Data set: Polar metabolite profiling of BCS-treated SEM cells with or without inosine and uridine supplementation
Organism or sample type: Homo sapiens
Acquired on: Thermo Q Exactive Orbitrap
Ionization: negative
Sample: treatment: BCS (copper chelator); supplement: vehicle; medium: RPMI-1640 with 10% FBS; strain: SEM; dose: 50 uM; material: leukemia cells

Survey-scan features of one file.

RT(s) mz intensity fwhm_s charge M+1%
679 512.094 7.4e4 25 - -
679 395.083 6.3e4 29 - -
679 522.078 5.9e4 24 - -
680 270.992 7.0e4 29 - -
680 383.047 6.2e4 18 - -
680 320.063 5.0e4 19 - -
680 158.936 4.6e4 8 - -
680 467.068 4.6e4 12 - -
680 510.078 4.5e4 7 - -
680 335.052 3.7e4 11 - -
680 432.022 3.7e4 8 - -
681 138.987 9.9e5 5 - -
681 229.987 5.1e5 5 - -
681 350.975 4.5e5 5 - -
681 260.993 3.6e5 5 - -
681 276.987 2.5e5 7 - -
681 602.987 2.1e5 4 - -
681 293.997 1.2e5 25 - -
681 362.084 1.1e5 13 - -
681 586.993 1.0e5 8 - -
681 423.058 8.1e4 24 - -
681 465.069 5.7e4 13 - -
681 187.009 4.9e4 13 - -
681 121.042 4.2e4 19 - -
681 213.079 4.0e4 26 - -
681 119.036 3.7e4 13 - -
682 112.989 4.6e5 13 - -
682 442.017 4.0e5 23 1 12
682 199.009 9.6e4 35 - -
682 514.093 6.7e4 19 - -
682 233.155 6.2e4 32 - -
682 393.068 4.0e4 11 - -
682 85.004 4.0e4 7 - -
682 164.036 4.0e4 15 - -
682 94.030 3.9e4 20 - -
684 365.036 1.1e6 17 1 13
684 390.036 6.7e5 32 - -
684 305.062 1.2e5 13 - -
684 393.037 1.2e5 24 - -
684 374.041 7.0e4 21 - -
684 87.020 5.5e4 7 - -
685 124.018 6.5e5 15 1 10
685 294.993 4.1e5 20 - -
685 372.971 2.8e5 20 - -
685 396.971 2.3e5 6 - -
685 390.982 2.2e5 39 - -
685 212.990 1.6e5 12 - -
685 371.975 6.6e4 23 - -
685 461.074 6.0e4 24 - -
685 362.053 5.9e4 25 - -
685 237.125 5.1e4 38 - -
685 566.081 5.0e4 7 - -
686 216.015 1.0e6 20 - -
686 125.026 3.3e5 26 - -
686 78.959 1.3e5 6 - -
686 261.025 9.0e4 27 - -
686 198.062 6.9e4 21 - -
686 263.976 5.8e4 18 - -
686 291.008 4.8e4 7 - -
687 333.046 7.8e5 30 - -
687 87.009 6.8e5 24 - -
687 123.010 3.1e5 23 - -
687 505.932 1.7e5 21 - -
687 233.031 1.6e5 31 - -
687 170.995 1.2e5 23 - -
687 433.062 1.1e5 29 - -
687 364.028 9.8e4 13 - -
687 111.021 9.7e4 31 - -
687 365.054 7.7e4 59 - -
687 95.014 5.0e4 10 - -
687 168.031 4.8e4 12 - -
687 211.002 4.7e4 6 - -
687 178.015 4.2e4 13 - -
687 190.951 3.8e4 13 - -
688 251.962 4.3e5 25 2 26
688 392.036 3.7e5 31 - -
688 290.968 1.8e5 17 - -
688 449.074 1.1e5 26 - -
688 431.014 5.9e4 25 - -
688 215.020 5.2e4 33 - -
688 116.008 4.7e4 18 - -
688 335.026 4.6e4 8 - -
690 375.038 2.6e5 25 - -
690 244.046 2.5e5 14 - -
690 351.057 9.5e4 25 - -
690 461.093 3.9e4 10 - -
691 504.929 6.7e5 24 - -
691 112.989 4.2e5 13 - -
691 310.988 1.7e5 18 - -
691 506.928 1.3e5 25 - -
691 537.054 8.6e4 30 - -
691 389.985 6.2e4 39 - -
691 82.030 6.0e4 46 - -
692 402.995 2.0e5 27 - -
692 309.992 6.1e4 13 - -
692 262.057 5.8e4 15 - -
692 321.001 3.5e4 10 - -
693 98.967 1.3e5 11 - -
693 157.015 1.2e5 25 - -
693 273.025 1.0e5 23 - -
693 252.961 8.2e4 24 - -
693 277.020 8.0e4 24 - -
693 435.078 6.0e4 36 - -
693 217.977 5.9e4 8 - -
693 365.975 5.7e4 15 - -
693 320.034 5.3e4 13 - -
693 229.959 4.9e4 17 - -
693 479.068 4.8e4 31 - -
693 301.531 4.4e4 13 - -
693 236.998 4.2e4 14 - -
693 171.008 4.2e4 14 - -
693 158.926 3.3e4 17 - -
693 261.966 3.2e4 10 - -
694 604.070 2.7e5 15 1 24
694 388.966 1.1e5 17 - -
694 129.057 7.0e4 36 - -
694 119.036 5.7e4 14 - -
694 398.967 5.6e4 11 - -
694 379.052 3.9e4 11 - -
696 277.056 3.4e5 20 - -
696 272.992 1.2e5 35 - -
696 378.048 8.0e4 21 - -
696 189.005 7.9e4 23 - -
696 347.043 7.5e4 29 - -
696 164.029 6.4e4 32 - -
696 143.036 5.9e4 30 - -
696 226.997 4.4e4 17 - -
696 465.069 4.4e4 13 - -
696 215.057 4.1e4 10 - -
696 130.016 4.0e4 24 - -
696 116.961 3.9e4 29 - -
697 307.031 1.3e5 23 - -
697 78.959 1.3e5 15 - -
697 331.031 1.1e5 25 - -
697 189.041 6.0e4 32 - -
697 146.026 6.0e4 14 - -
697 181.015 5.9e4 27 - -
697 136.005 4.7e4 8 - -
697 411.059 4.4e4 10 - -
697 467.048 4.3e4 7 - -
697 185.083 4.1e4 10 - -
697 241.218 3.9e4 10 - -
698 201.041 3.6e5 18 - -
698 453.089 2.8e5 73 1 22
698 227.021 6.5e4 37 - -
698 249.062 5.8e4 14 - -
698 239.020 5.7e4 12 - -
698 174.964 5.6e4 27 - -
698 158.936 4.6e4 14 - -
698 241.036 4.4e4 19 - -
698 483.080 4.1e4 14 - -
699 128.037 8.3e5 6 - -
699 337.058 1.4e5 24 - -
699 291.008 5.9e4 7 - -
699 212.998 4.9e4 13 - -
699 278.060 4.6e4 14 - -
700 344.977 1.2e6 14 1 11
700 421.062 6.3e5 19 - -
700 463.017 7.4e4 8 - -
700 229.036 6.5e4 36 - -
700 205.036 6.0e4 10 - -
700 291.053 5.3e4 13 - -
700 235.046 4.8e4 13 - -
700 82.961 4.5e4 21 - -
700 252.915 4.1e4 27 - -
701 106.997 1.0e6 6 - -
701 338.989 3.4e5 37 - -
701 456.993 7.3e4 11 - -
701 497.078 5.3e4 30 - -
701 365.073 5.2e4 21 - -
701 181.993 3.9e4 7 - -
703 364.041 7.9e5 25 - -
703 319.048 1.1e5 20 - -
703 469.083 1.1e5 15 - -
703 182.994 8.8e4 24 - -
703 375.057 5.4e4 23 - -
704 485.021 1.8e5 14 - -
704 297.083 1.1e5 14 - -
704 465.033 8.0e4 14 - -
705 337.041 1.4e6 17 1 13
705 247.010 1.4e6 15 1 8
705 359.026 3.4e5 18 - -
705 263.041 2.2e5 26 - -
705 484.025 1.4e5 9 - -
705 447.022 9.6e4 8 - -
706 197.976 1.2e6 22 - -
706 295.885 2.2e5 36 - -
706 246.002 1.7e5 13 - -
706 422.066 1.2e5 17 - -
706 94.993 1.0e5 43 - -
706 563.001 8.2e4 5 - -
706 184.980 7.4e4 8 - -
706 566.081 7.3e4 18 - -
707 197.969 5.6e5 7 - -
707 197.909 4.2e5 14 - -
707 197.916 4.1e5 11 - -
707 385.062 1.7e5 20 - -
707 461.903 1.3e5 8 - -
707 410.960 1.1e5 80 - -
707 369.000 8.9e4 9 - -
707 95.014 7.8e4 5 - -
707 156.031 5.1e4 25 - -
709 189.022 1.6e5 24 - -
709 243.062 1.5e5 6 - -
709 153.020 9.3e4 38 - -
710 286.068 7.9e5 12 - -
710 87.009 6.3e5 22 - -
710 402.046 6.2e5 14 - -
710 130.034 1.3e5 9 - -
711 197.964 3.0e5 9 - -
711 251.470 2.4e5 18 - -
711 123.996 2.3e5 13 - -
711 154.048 2.3e5 9 - -
711 291.036 2.0e5 49 - -
711 154.967 1.8e5 19 - -
711 326.061 1.8e5 17 - -
711 503.946 1.6e5 22 - -
711 286.919 1.1e5 20 - -
712 458.902 1.2e6 34 1 26
712 138.987 7.0e5 22 - -
712 124.995 6.3e5 20 - -
712 425.038 5.5e5 5 - -
712 559.097 2.5e5 15 - -
712 335.062 1.8e5 64 - -
712 94.996 1.3e5 15 - -
712 112.005 9.9e4 9 - -
713 85.029 1.2e6 19 - -
713 136.995 9.1e5 18 - -
713 135.988 6.7e5 20 - -
713 481.977 6.2e5 27 - -
713 139.995 4.1e5 14 - -
713 125.008 3.4e5 15 - -
713 73.029 2.7e5 7 - -
713 317.936 2.5e5 15 - -
713 568.982 1.8e5 17 - -
713 288.036 1.3e5 18 - -
713 154.982 1.0e5 27 - -
714 83.014 4.2e5 20 - -
714 418.962 3.2e5 14 - -
714 373.022 2.8e5 17 - -
714 345.027 1.9e5 11 - -
714 82.996 1.6e5 9 - -
714 320.034 1.2e5 22 - -
714 354.960 1.2e5 8 - -
714 81.046 8.5e4 6 - -
716 99.009 6.8e5 14 - -
716 421.043 4.5e5 14 - -
716 98.490 3.8e5 14 - -
716 201.982 1.2e5 24 - -
716 198.337 1.1e5 18 - -
717 198.063 1.1e6 6 - -
717 168.985 9.5e5 20 - -
717 339.057 8.8e5 17 - -
717 219.969 6.3e5 24 - -
717 357.027 2.2e5 15 - -
717 297.912 1.6e5 14 - -
717 242.013 1.6e5 25 - -
717 126.987 1.4e5 14 - -
717 112.013 1.4e5 22 - -
717 200.981 1.2e5 7 - -
717 114.057 9.5e4 27 - -
717 78.959 7.9e4 9 - -
718 107.992 4.9e5 20 - -
718 247.046 1.7e5 24 - -
718 156.005 1.6e5 8 - -
718 95.014 1.0e5 14 - -
719 319.031 1.0e6 21 - -
719 267.072 4.0e5 11 - -
719 124.988 1.7e5 17 - -
719 110.001 1.5e5 20 - -
719 276.982 1.4e5 8 - -
719 111.996 1.3e5 15 - -
719 151.982 1.3e5 26 - -
720 87.009 5.9e5 7 - -
720 167.990 4.3e5 20 - -
720 201.987 2.1e5 15 - -
720 502.877 1.9e5 8 - -
720 198.013 1.8e5 19 - -
720 287.041 1.7e5 12 - -
720 307.031 1.6e5 12 - -
720 164.019 1.5e5 14 - -
720 257.030 1.4e5 21 - -
720 420.046 1.4e5 15 - -
720 422.046 1.3e5 5 - -
720 198.284 9.3e4 13 - -
720 116.037 7.7e4 23 - -
722 461.057 6.5e5 15 1 22
722 117.021 5.8e5 211 - -
722 154.003 4.6e5 18 - -
722 259.046 4.0e5 26 - -
722 96.004 1.6e5 21 - -
722 504.877 1.5e5 8 - -
722 154.048 1.4e5 12 - -
722 152.998 1.3e5 5 - -
722 340.060 1.2e5 18 - -
722 236.998 1.0e5 24 - -
723 96.960 1.4e6 73 - -
723 99.009 6.3e5 17 - -
723 197.916 3.8e5 7 - -
723 479.068 1.8e5 15 - -
723 449.057 1.7e5 28 - -
723 204.999 1.2e5 12 - -
724 425.038 1.3e6 11 - -
724 407.027 1.1e6 5 - -
724 379.033 1.1e6 5 - -
724 492.932 6.9e5 5 - -
724 397.963 5.0e5 5 - -
724 396.970 4.9e5 18 - -
724 307.989 4.2e5 5 - -
724 308.981 3.6e5 5 - -
724 383.046 2.9e5 27 - -
724 198.016 2.4e5 6 - -
724 197.954 1.9e5 25 - -
724 350.975 1.6e5 8 - -
724 260.992 1.6e5 9 - -
724 94.996 1.3e5 5 - -
724 231.015 1.2e5 6 - -
724 378.048 7.3e4 15 - -
725 153.992 4.0e5 9 - -
725 215.978 2.5e5 31 - -
725 219.052 1.0e5 11 - -
725 351.057 9.7e4 14 - -
725 248.974 9.4e4 159 - -
725 171.140 7.9e4 21 - -
726 128.037 9.9e5 32 - -
726 214.986 4.0e5 43 - -
726 115.078 9.1e4 8 - -
726 477.069 8.7e4 12 - -
726 161.047 7.5e4 10 - -
726 157.027 6.7e4 45 - -
727 141.021 1.3e5 91 - -
729 249.026 1.1e5 7 - -
729 210.973 1.1e5 6 - -
729 123.995 6.7e4 7 - -
729 391.052 6.4e4 30 - -
730 205.161 1.2e5 32 - -
730 188.983 1.0e5 43 - -
730 153.987 7.9e4 6 - -
731 341.073 2.5e5 14 - -
731 189.041 9.8e4 19 - -
731 247.987 7.8e4 11 - -
732 539.069 1.6e5 15 - -
732 293.015 1.1e5 24 - -
732 134.995 9.7e4 24 - -
732 429.058 6.9e4 31 - -
732 175.017 6.6e4 6 - -
732 288.917 5.5e4 25 - -
732 134.026 4.7e4 97 - -
732 113.037 4.4e4 10 - -
732 175.087 3.9e4 34 - -
732 335.026 3.6e4 10 - -
733 427.054 1.4e6 35 - -
733 426.057 3.8e5 34 - -
733 261.025 3.4e5 25 - -
733 385.062 1.4e5 27 - -
733 427.941 9.5e4 49 - -
733 467.048 7.9e4 20 - -
733 90.971 3.8e4 13 - -
735 198.065 1.6e5 11 - -
735 474.897 6.0e4 24 - -
735 497.078 5.8e4 13 - -
735 138.966 4.4e4 18 - -
735 116.009 4.1e4 22 - -
735 208.987 3.3e4 7 - -
736 87.009 6.1e5 26 - -
736 451.073 2.4e5 36 - -
736 198.000 1.7e5 5 - -
736 286.919 1.3e5 21 - -
736 516.965 8.6e4 23 - -
736 297.083 7.1e4 16 - -
736 340.204 5.2e4 115 - -
736 94.030 5.0e4 11 - -
736 166.045 4.8e4 13 - -
736 476.894 4.5e4 10 - -
736 541.085 4.1e4 19 - -
736 195.031 3.0e4 12 - -
736 182.994 2.8e4 13 - -
737 172.026 2.6e5 24 - -
737 428.057 2.0e5 35 - -
737 158.995 1.3e5 14 - -
737 437.057 7.2e4 12 - -
737 155.019 6.5e4 70 - -
737 315.995 6.4e4 23 - -
737 554.967 5.1e4 11 - -
737 131.084 4.2e4 16 - -
737 185.083 3.9e4 18 - -
738 216.015 9.1e5 25 - -
738 431.047 9.8e4 25 - -
738 323.062 9.4e4 13 - -
738 116.000 4.5e4 20 - -
738 184.962 4.3e4 49 - -
738 96.985 4.2e4 28 - -
739 112.990 4.4e5 49 - -
739 381.031 7.3e4 14 - -
739 193.009 6.0e4 67 - -
739 533.078 5.8e4 41 - -
739 559.097 5.3e4 24 - -
739 97.029 4.2e4 19 - -
739 284.041 3.8e4 18 - -
739 389.985 3.3e4 11 - -
